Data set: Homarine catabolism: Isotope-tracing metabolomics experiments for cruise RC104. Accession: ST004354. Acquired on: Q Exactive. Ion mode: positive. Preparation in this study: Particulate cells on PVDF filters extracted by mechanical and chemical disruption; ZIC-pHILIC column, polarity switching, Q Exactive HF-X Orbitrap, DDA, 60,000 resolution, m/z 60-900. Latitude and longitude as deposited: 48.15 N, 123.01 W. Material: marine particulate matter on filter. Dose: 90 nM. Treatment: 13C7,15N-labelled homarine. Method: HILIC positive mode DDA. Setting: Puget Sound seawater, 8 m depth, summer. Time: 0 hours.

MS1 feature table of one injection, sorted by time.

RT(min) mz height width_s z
21.02 649.8817 1.8e4 26 -
21.02 200.0446 9.5e3 80 -
21.02 142.1226 9.1e3 21 -
21.02 169.0469 8.9e3 26 -
21.02 309.9535 8.7e3 18 -
21.02 123.0560 8.2e3 23 -
21.02 248.9837 7.2e3 11 -
21.04 88.0890 1.0e4 33 -
21.04 213.2814 9.9e3 113 -
21.04 117.0661 8.6e3 26 -
21.04 163.5245 8.2e3 12 -
21.04 220.9193 7.8e3 15 -
21.04 253.9611 7.2e3 32 -
21.07 123.3942 2.0e4 18 -
21.07 254.9986 1.1e4 135 -
21.09 312.0158 1.4e4 32 -
21.09 186.1851 1.2e4 49 -
21.09 558.9175 1.1e4 11 -
21.09 224.0548 8.5e3 12 -
21.09 123.6849 7.9e3 80 -
21.11 158.1539 1.1e4 139 -
21.11 394.0064 9.9e3 15 -
21.11 103.0869 9.8e3 28 -
21.11 368.9574 8.8e3 46 -
21.11 187.1262 8.3e3 43 -
21.11 353.9807 7.7e3 18 -
21.11 152.0359 7.6e3 12 -
21.11 204.9941 7.5e3 8 -
21.11 241.0223 7.3e3 32 -
21.11 336.1221 7.0e3 12 -
21.14 147.0076 7.2e3 10 -
21.14 470.9381 7.0e3 8 -
21.16 142.0479 1.7e4 8 -
21.16 324.2166 8.7e3 38 -
21.16 289.9579 7.6e3 15 -
21.16 229.9497 7.0e3 8 -
21.18 172.1523 1.1e4 142 -
21.18 358.2008 1.0e4 15 -
21.18 74.5311 1.0e4 16 -
21.18 319.1143 1.0e4 28 -
21.18 183.0806 8.1e3 31 -
21.20 257.9863 9.2e3 15 -
21.20 244.0234 7.9e3 45 -
21.20 433.9329 7.7e3 7 -
21.20 122.9687 7.2e3 14 -
21.20 202.0397 7.2e3 38 -
21.23 226.1799 8.3e3 73 -
21.25 303.9586 1.1e4 39 -
21.25 232.1152 7.6e3 15 -
21.25 225.0373 7.0e3 11 -
21.27 498.9144 1.0e4 15 -
21.27 89.0602 9.7e3 21 -
21.30 279.0010 1.6e4 259 -
21.30 134.9988 8.8e3 21 -
21.30 642.8867 8.4e3 17 -
21.30 184.0372 8.0e3 16 -
21.30 384.4026 7.3e3 7 -
21.30 330.9750 7.0e3 13 -
21.32 142.0479 1.7e4 13 -
21.32 118.1227 1.3e4 11 -
21.32 87.0558 8.3e3 17 -
21.32 112.0508 7.4e3 18 -
21.32 186.0541 7.4e3 21 -
21.35 168.0501 1.5e4 39 -
21.35 103.5513 1.1e4 32 -
21.35 225.9839 1.1e4 48 -
21.35 269.9737 1.0e4 53 -
21.35 280.0018 9.9e3 90 -
21.35 143.1542 8.7e3 24 -
21.35 153.0327 7.0e3 16 -
21.37 198.0091 4.0e4 35 -
21.37 126.0203 1.1e4 78 -
21.37 229.0720 9.6e3 24 -
21.37 504.9122 8.7e3 9 -
21.37 167.0126 7.6e3 27 -
21.40 220.9193 9.3e3 28 -
21.40 454.9601 8.7e3 42 -
21.42 116.1071 4.6e4 181 -
21.42 184.0316 1.1e4 67 -
21.42 255.9621 1.0e4 30 -
21.42 181.9942 7.8e3 14 -
21.42 75.0941 7.2e3 23 -
21.44 101.1076 9.2e3 32 -
21.44 229.1989 9.1e3 19 -
21.44 186.9439 7.3e3 42 -
21.47 125.0470 1.3e4 34 -
21.47 603.8934 9.1e3 21 -
21.47 192.9538 8.8e3 28 -
21.47 191.9570 7.6e3 28 -
21.47 142.1226 7.0e3 18 -
21.49 217.0886 3.2e4 64 -
21.49 123.0157 1.2e4 52 -
21.49 358.2009 1.0e4 34 -
21.49 172.1160 9.2e3 41 -
21.49 88.0891 9.1e3 35 -
21.51 236.0737 2.2e4 60 -
21.51 201.0011 9.0e3 35 -
21.51 234.1851 8.9e3 16 -
21.51 225.0372 8.7e3 11 -
21.51 62.9824 7.5e3 38 -
21.54 99.0556 1.1e4 216 -
21.54 147.0916 8.5e3 28 -
21.56 663.8606 1.0e4 15 -
21.56 123.0553 8.8e3 15 -
21.58 99.9709 1.0e4 35 -
21.58 268.9769 8.9e3 31 -
21.58 257.9863 8.3e3 31 -
21.61 353.9807 7.2e3 17 -
21.63 182.0277 9.0e3 33 -
21.65 499.9508 9.2e3 35 -
21.65 122.6889 8.4e3 11 -
21.68 216.0962 2.7e4 174 -
21.68 74.0328 8.6e3 25 -
21.70 243.0163 1.3e4 14 -
21.70 83.0393 1.0e4 13 -
21.70 498.9146 9.9e3 20 -
21.70 109.1014 9.5e3 16 -
21.70 303.9586 7.1e3 15 -
21.72 142.0479 1.6e4 13 -
21.72 123.3942 1.5e4 25 -
21.72 91.0295 1.5e4 45 -
21.72 368.9573 1.2e4 50 -
21.72 309.9535 9.3e3 23 -
21.75 500.9473 1.0e4 35 -
21.75 315.9984 1.0e4 86 -
21.75 185.0576 7.1e3 25 -
21.77 97.0845 1.5e4 27 -
21.77 354.9773 9.8e3 36 -
21.77 480.9393 7.1e3 13 -
21.77 161.0406 7.1e3 37 -
21.80 224.0546 1.1e4 14 -
21.80 153.0327 1.0e4 14 -
21.80 226.0529 9.8e3 29 -
21.80 73.0777 8.3e3 19 -
21.80 75.0941 7.2e3 17 -
21.82 343.2950 1.0e4 40 -
21.82 100.0509 1.0e4 24 -
21.82 295.9774 8.7e3 8 -
21.84 253.9645 2.4e4 159 -
21.84 280.9985 1.1e4 83 -
21.84 308.9567 9.3e3 20 -
21.84 117.1024 8.7e3 31 -
21.84 81.5211 8.6e3 35 -
21.84 330.9749 7.8e3 12 -
21.84 145.1082 7.8e3 36 -
21.87 229.0719 9.3e3 21 -
21.87 152.0359 8.0e3 9 -
21.87 230.0842 7.6e3 35 -
21.89 319.1144 1.3e4 61 -
21.89 203.0064 9.0e3 49 -
21.91 294.9786 9.1e3 13 -
21.91 151.1309 8.9e3 44 -
21.91 234.1850 7.5e3 8 -
21.91 192.0616 6.9e3 12 -
21.93 105.0449 1.4e4 82 -
21.93 125.0470 1.1e4 13 -
21.93 222.9522 8.5e3 35 -
21.93 603.8933 8.2e3 17 -
21.96 224.9871 9.6e3 48 -
21.96 453.9736 8.8e3 11 -
21.98 99.9709 1.4e4 38 -
21.98 225.0372 9.9e3 25 -
21.98 370.9904 8.3e3 11 -
21.98 169.0469 7.6e3 10 -
22.01 154.0442 4.1e4 734 -
22.01 202.0396 9.1e3 18 -
22.01 256.2631 8.8e3 28 -
22.01 149.0596 8.5e3 19 -
22.01 163.0292 7.3e3 8 -
22.03 93.0451 1.4e4 77 -
22.03 147.0915 1.0e4 54 -
22.03 200.0446 9.3e3 36 -
22.05 499.9508 1.0e4 19 -
22.05 201.0205 9.6e3 33 -
22.07 142.0479 2.1e4 27 -
22.07 220.9193 9.2e3 21 -
22.07 237.0007 8.4e3 63 -
22.07 309.9534 8.3e3 16 -
22.07 228.0186 7.9e3 9 -
22.07 157.1335 7.8e3 8 -
22.07 101.0532 7.7e3 16 -
22.07 226.1798 7.4e3 13 -
22.07 204.9942 7.0e3 13 -
22.09 198.0007 1.2e4 8 -
22.09 74.5311 1.0e4 40 -
22.09 156.0766 9.8e3 36 -
22.09 244.0234 9.5e3 46 -
22.09 663.8605 9.1e3 8 -
22.09 125.1073 7.8e3 30 -
22.11 543.9407 1.3e4 98 -
22.11 324.2164 9.7e3 20 -
22.11 158.1538 9.6e3 35 -
22.11 241.0224 7.7e3 24 -
22.14 123.0315 3.5e4 11 -
22.14 150.0265 1.0e4 11 -
22.14 163.5244 9.8e3 8 -
22.14 504.9117 9.3e3 13 -
22.14 118.1227 8.4e3 39 -
22.14 642.8870 8.1e3 58 -
22.14 164.6116 7.8e3 18 -
22.14 214.9020 7.8e3 8 -
22.14 213.2813 7.7e3 32 -
22.16 165.0638 4.7e4 12 -
22.16 498.9143 1.0e4 36 -
22.16 255.9621 9.0e3 27 -
22.18 236.9530 1.2e4 37 -
22.18 123.0148 1.2e4 97 -
22.18 346.9495 9.2e3 62 -
22.18 359.1382 8.9e3 46 -
22.18 179.0637 7.4e3 17 -
22.21 187.1262 8.4e3 33 -
22.21 201.0011 7.3e3 22 -
22.23 156.9825 2.9e4 72 -
22.23 124.0968 7.8e3 17 -
22.25 103.0869 1.6e4 26 -
22.25 186.0541 8.3e3 31 -
22.25 295.9775 7.7e3 18 -
22.28 123.0490 4.5e4 38 -
22.28 164.0802 1.8e4 29 -
22.28 192.9538 9.3e3 18 -
22.28 139.0281 8.8e3 26 -
22.28 308.9567 7.7e3 23 -
22.30 418.9514 1.2e4 57 -
22.34 186.9608 1.2e4 112 -
22.34 142.9962 1.1e4 67 -
22.34 180.9975 9.3e3 34 -
22.34 285.9740 8.5e3 14 -
22.37 123.0313 3.3e4 7 -
22.37 123.0658 1.2e4 23 -
22.37 329.9785 1.0e4 9 -
22.37 232.1144 9.9e3 12 -
22.37 103.5513 8.5e3 36 -
22.39 191.9570 8.8e3 11 -
22.39 353.9806 8.5e3 12 -
22.39 243.2064 7.4e3 14 -
22.39 256.2630 7.2e3 12 -
22.41 280.9985 9.6e3 12 -
22.41 158.1538 8.1e3 22 -
22.41 259.0080 7.3e3 14 -
22.44 74.5311 9.9e3 25 -
22.44 280.0017 7.6e3 12 -
22.46 91.0295 1.5e4 36 -
22.46 71.0691 1.4e4 99 -
22.46 115.0602 1.1e4 18 -
22.46 260.9971 1.1e4 34 -
22.48 303.9587 9.9e3 42 -
22.48 88.0892 9.1e3 41 -
22.48 358.2008 8.8e3 11 -
22.48 226.1586 7.3e3 12 -
22.51 340.2671 2.1e4 30 -
22.51 186.9438 1.0e4 29 -
22.51 603.8932 9.2e3 40 -
22.51 197.9718 8.7e3 17 -
22.51 669.8648 8.4e3 43 -
22.51 102.0552 7.4e3 10 -
22.53 136.9707 1.8e4 18 -
22.53 144.0428 1.3e4 59 -
22.53 128.9535 7.3e3 21 -
22.55 254.9985 1.0e4 26 -
22.55 137.0500 7.8e3 14 -
22.57 295.9777 7.8e3 15 -
22.57 228.0186 7.0e3 22 -
22.60 240.9854 1.1e4 70 -
22.60 308.9567 9.0e3 12 -
22.60 153.0505 8.0e3 57 -
22.60 175.9899 7.1e3 23 -
22.64 109.0763 1.2e4 16 -
22.64 200.0446 9.5e3 34 -
22.64 89.0602 7.4e3 14 -
22.64 167.1065 7.1e3 12 -
22.67 253.9519 9.6e3 12 -
22.67 161.0405 9.5e3 8 -
22.67 223.0500 9.1e3 62 -
22.67 257.9862 8.1e3 24 -
22.67 519.8877 7.8e3 8 -
22.69 241.0223 9.2e3 12 -
22.69 226.0529 8.4e3 26 -
22.69 747.8295 7.1e3 17 -
22.71 142.0478 2.4e4 12 -
22.71 229.9496 1.3e4 26 -
22.71 500.9474 9.8e3 34 -
22.71 219.9706 9.2e3 18 -
22.71 237.0007 7.4e3 12 -
22.74 433.9331 7.4e3 11 -
22.74 109.1014 7.3e3 46 -
22.76 222.0238 1.3e4 33 -
22.76 105.0448 1.2e4 35 -
22.76 353.9809 9.5e3 14 -
22.76 99.0556 9.3e3 16 -
22.76 418.9515 7.9e3 18 -
22.76 157.1335 7.5e3 27 -
22.78 60.0644 1.1e4 65 -
22.78 213.2813 1.1e4 36 -
22.78 274.9977 1.1e4 26 -
22.78 198.0007 1.0e4 52 -
22.78 330.9750 7.8e3 9 -
22.80 179.0538 1.0e4 26 -
22.80 96.0448 1.0e4 22 -
22.80 178.0229 8.5e3 15 -
22.82 164.6117 1.2e4 25 -
22.82 220.9193 1.1e4 15 -
22.82 163.5244 9.6e3 35 -
22.82 214.9019 8.4e3 29 -
22.82 413.9960 8.2e3 14 -
22.82 187.1262 7.9e3 7 -
22.85 319.1148 1.5e4 19 -
22.85 186.0541 9.6e3 9 -
22.87 217.0885 3.8e4 55 -
22.87 159.0302 2.3e4 97 -
22.87 137.0559 1.4e4 53 -
22.87 177.0260 8.4e3 8 -
22.89 81.5211 1.1e4 6 -
22.89 195.0877 8.9e3 12 -
22.89 95.0859 8.7e3 39 -
22.89 181.1626 8.0e3 20 -
22.92 62.9824 3.2e4 9 -
22.92 156.9904 2.2e4 6 -
22.92 132.1019 1.7e4 22 -
22.92 202.9969 1.3e4 63 -
22.92 169.0469 1.2e4 10 -
22.92 346.9497 1.1e4 11 -
22.92 74.5311 1.1e4 8 -
22.92 136.0618 1.0e4 13 -
22.92 140.0167 1.0e4 7 -
22.92 242.9955 9.5e3 47 -
22.94 172.1524 1.5e4 44 -
22.94 197.0168 1.1e4 43 -
22.94 240.9854 9.6e3 14 -
22.94 218.0026 7.8e3 13 -
22.97 242.0194 2.3e4 80 -
22.97 225.0372 1.6e4 47 -
22.97 648.8840 1.3e4 9 -
22.97 181.9942 1.2e4 34 -
22.97 225.9839 1.0e4 22 -
22.97 105.0446 1.0e4 11 -
22.97 179.0537 9.7e3 6 -
22.97 248.9836 7.7e3 15 -
22.99 320.1091 2.6e4 45 -
22.99 308.9900 1.5e4 42 -
22.99 224.9871 9.6e3 13 -
22.99 109.1014 8.7e3 14 -
23.01 90.5263 4.5e4 30 -
23.01 123.0313 4.3e4 37 -
23.01 241.0098 1.6e4 67 -
23.01 453.9736 1.6e4 37 -
23.01 394.0062 1.4e4 21 -
23.01 88.0892 1.1e4 17 -
23.01 454.9601 9.9e3 77 -
23.01 558.9176 9.8e3 11 -
23.01 202.0395 9.5e3 30 -
23.01 512.8948 9.4e3 11 -
23.01 291.9815 8.6e3 12 -
23.04 181.0476 2.1e4 66 -
23.04 123.0656 1.4e4 29 -
23.04 192.0616 1.2e4 15 -
23.04 336.1221 1.1e4 10 -
23.04 100.0509 9.1e3 65 -
23.04 390.9391 8.0e3 12 -
23.06 95.5459 3.4e4 53 -
23.06 183.0322 1.9e4 106 -
23.06 498.9498 1.8e4 93 -
23.06 280.9985 1.3e4 37 -
23.06 141.0064 1.1e4 40 -
23.06 121.0189 1.1e4 13 -
23.06 143.1542 1.1e4 29 -
23.06 200.0446 1.1e4 62 -
23.06 117.0660 1.0e4 108 -
23.06 178.0824 1.0e4 76 -
23.06 91.0547 7.4e3 12 -
23.08 232.9835 3.5e4 61 -
23.08 542.9396 2.6e4 28 -
23.08 178.0139 1.9e4 75 -
23.08 106.0378 1.6e4 42 -
23.08 186.9608 1.5e4 15 -
23.08 160.0035 1.1e4 25 -
23.08 262.0493 1.1e4 20 -
23.08 217.0061 8.3e3 10 -
23.10 102.0133 2.3e4 94 -
23.10 334.0892 2.1e4 88 -
23.10 159.0302 1.9e4 12 -
23.10 438.9973 1.9e4 29 -
23.10 524.8962 1.2e4 109 -
23.10 88.1125 1.0e4 41 -
23.10 101.0217 1.0e4 23 -
23.10 331.9615 8.2e3 13 -
23.13 142.0479 3.6e4 52 -
23.13 142.0037 1.7e4 18 -
23.13 416.9775 1.5e4 77 -
23.13 175.0535 1.4e4 15 -
23.13 192.9539 1.4e4 63 -
23.13 254.9986 1.1e4 27 -
23.13 457.9233 1.0e4 11 -
23.13 109.0763 9.0e3 11 -
23.15 414.9802 3.5e4 63 -
23.15 649.8812 1.9e4 50 -
23.15 499.9508 1.3e4 76 -
23.15 115.0602 1.3e4 29 -
23.15 222.0237 1.2e4 9 -
23.15 140.0167 1.1e4 13 -
23.15 92.0439 8.5e3 12 -
